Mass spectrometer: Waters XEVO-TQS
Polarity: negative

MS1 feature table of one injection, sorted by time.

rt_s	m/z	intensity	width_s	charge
422	231.017	8.2e6	18	-
422	233.194	5.0e6	24	-
422	236.908	4.8e6	20	-
422	176.843	3.2e6	51	-
422	276.480	2.7e6	20	-
422	161.538	2.6e6	20	-
422	245.808	2.6e6	14	-
424	136.307	6.6e6	53	-
424	132.273	5.7e6	49	-
424	133.297	4.8e6	35	-
424	233.258	3.3e6	14	-
424	138.676	2.9e6	18	-
426	136.371	9.0e6	33	-
426	176.779	4.9e6	35	-
426	176.459	3.5e6	39	-
428	136.435	9.7e6	106	-
428	161.858	2.5e6	41	-
430	327.384	2.7e6	22	-
430	235.243	2.0e6	10	-
432	178.252	3.7e6	16	-
436	249.330	2.8e6	18	-
436	158.336	2.7e6	27	-
436	249.266	2.6e6	8	-
436	157.248	2.3e6	10	-
438	250.162	3.1e6	8	-
440	236.395	5.2e6	73	-
440	161.666	2.1e6	27	-
443	183.246	2.5e6	31	-
443	323.030	2.2e6	24	-
443	61.571	2.2e6	22	-
445	279.105	3.4e6	39	-
445	159.297	3.4e6	65	-
447	230.376	8.9e6	59	-
447	236.780	6.2e6	57	-
447	276.544	4.8e6	59	-
447	183.182	3.3e6	33	-
447	121.834	2.8e6	39	-
447	282.883	2.1e6	16	-
449	234.282	8.6e6	80	-
449	236.716	6.3e6	63	-
